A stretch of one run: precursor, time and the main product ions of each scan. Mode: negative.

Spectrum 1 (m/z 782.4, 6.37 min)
| mass/charge | Int. |
| :-: | :-: |
| 126.9 | 99 |
| 216.9 | 62 |
| 240.8 | 38 |
| 240.9 | 31 |
| 282.9 | 31 |
| 444.7 | 39 |
| 470.7 | 35 |
| 481.6 | 63 |
| 526.6 | 60 |
| 762.4 | 35 |
| 780.4 | 100 |
| 782.4 | 79 |

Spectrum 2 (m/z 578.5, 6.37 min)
| mass/charge | Int. |
| :-: | :-: |
| 126.9 | 100 |

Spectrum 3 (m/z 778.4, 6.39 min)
| mass/charge | Int. |
| :-: | :-: |
| 126.9 | 13 |
| 214.9 | 14 |
| 214.9 | 20 |
| 216.9 | 28 |
| 284.9 | 17 |
| 398.7 | 15 |
| 400.7 | 24 |
| 463.7 | 14 |
| 479.7 | 22 |
| 481.6 | 18 |
| 524.6 | 32 |
| 600.6 | 15 |
| 776.4 | 36 |
| 778.4 | 100 |

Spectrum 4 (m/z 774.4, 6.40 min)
| mass/charge | Int. |
| :-: | :-: |
| 126.9 | 37 |
| 214.9 | 61 |
| 216.9 | 34 |
| 248.8 | 26 |
| 398.7 | 45 |
| 442.7 | 67 |
| 475.6 | 25 |
| 477.7 | 100 |
| 479.7 | 28 |
| 522.6 | 27 |
| 598.6 | 53 |
| 612.6 | 25 |
| 772.4 | 24 |
| 774.4 | 85 |

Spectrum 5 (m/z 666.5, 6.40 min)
| mass/charge | Int. |
| :-: | :-: |
| 126.9 | 42 |
| 424.7 | 50 |
| 424.8 | 100 |
| 425.8 | 27 |
| 426.7 | 44 |
| 427.7 | 23 |
| 502.7 | 25 |
| 506.7 | 49 |
| 508.7 | 32 |

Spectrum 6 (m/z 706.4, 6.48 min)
| mass/charge | Int. |
| :-: | :-: |
| 126.9 | 100 |
| 250.8 | 18 |
| 252.8 | 77 |
| 254.8 | 22 |
| 276.8 | 19 |
| 370.7 | 19 |
| 372.7 | 31 |
| 374.8 | 44 |
| 386.8 | 25 |
| 450.7 | 21 |
| 452.7 | 46 |
| 453.7 | 26 |
| 454.7 | 72 |

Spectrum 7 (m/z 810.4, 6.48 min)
| mass/charge | Int. |
| :-: | :-: |
| 126.9 | 79 |
| 348.8 | 28 |
| 510.7 | 44 |
| 512.7 | 70 |
| 808.4 | 32 |
| 808.4 | 61 |
| 810.4 | 100 |

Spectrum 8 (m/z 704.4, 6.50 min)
| mass/charge | Int. |
| :-: | :-: |
| 126.9 | 62 |
| 250.8 | 63 |
| 252.8 | 63 |
| 370.7 | 87 |
| 372.7 | 26 |
| 372.8 | 43 |
| 374.7 | 25 |
| 374.8 | 31 |
| 384.8 | 59 |
| 386.8 | 43 |
| 450.7 | 52 |
| 452.7 | 100 |
| 454.7 | 58 |

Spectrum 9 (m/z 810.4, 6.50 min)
| mass/charge | Int. |
| :-: | :-: |
| 126.9 | 92 |
| 510.7 | 73 |
| 514.7 | 47 |
| 808.4 | 100 |
| 810.4 | 89 |

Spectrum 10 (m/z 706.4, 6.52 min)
| mass/charge | Int. |
| :-: | :-: |
| 126.9 | 100 |
| 250.8 | 97 |
| 252.8 | 63 |
| 370.7 | 33 |
| 372.7 | 59 |
| 373.7 | 26 |
| 374.8 | 76 |
| 384.8 | 35 |
| 386.8 | 42 |
| 450.7 | 26 |
| 452.7 | 55 |
| 453.7 | 23 |
| 454.7 | 55 |
| 464.7 | 32 |

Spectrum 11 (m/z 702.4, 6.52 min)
| mass/charge | Int. |
| :-: | :-: |
| 126.9 | 61 |
| 248.8 | 49 |
| 250.8 | 65 |
| 292.8 | 39 |
| 370.7 | 46 |
| 370.8 | 47 |
| 372.8 | 81 |
| 382.8 | 50 |
| 384.8 | 83 |
| 448.7 | 38 |
| 450.7 | 100 |
| 452.7 | 98 |
| 454.7 | 32 |
| 544.6 | 32 |

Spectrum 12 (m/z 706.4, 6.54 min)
| mass/charge | Int. |
| :-: | :-: |
| 126.9 | 64 |
| 250.8 | 86 |
| 252.8 | 85 |
| 292.8 | 38 |
| 370.7 | 40 |
| 372.7 | 84 |
| 372.8 | 69 |
| 374.8 | 58 |
| 384.8 | 44 |
| 386.8 | 100 |
| 448.7 | 41 |
| 450.7 | 67 |
| 454.7 | 88 |
| 464.7 | 50 |

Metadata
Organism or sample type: Asparagopsis taxiformis
MS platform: Bruker timsTOF
Study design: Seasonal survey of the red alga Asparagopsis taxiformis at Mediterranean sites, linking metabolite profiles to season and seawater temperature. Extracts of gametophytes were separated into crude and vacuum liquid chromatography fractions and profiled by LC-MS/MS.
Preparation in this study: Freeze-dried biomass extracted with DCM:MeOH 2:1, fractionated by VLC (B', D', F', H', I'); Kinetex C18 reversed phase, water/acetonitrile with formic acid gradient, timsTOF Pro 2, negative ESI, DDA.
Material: gametophyte thalli
Time: Summer
Sampling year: 2023
Sample: site: Bat galim
Title: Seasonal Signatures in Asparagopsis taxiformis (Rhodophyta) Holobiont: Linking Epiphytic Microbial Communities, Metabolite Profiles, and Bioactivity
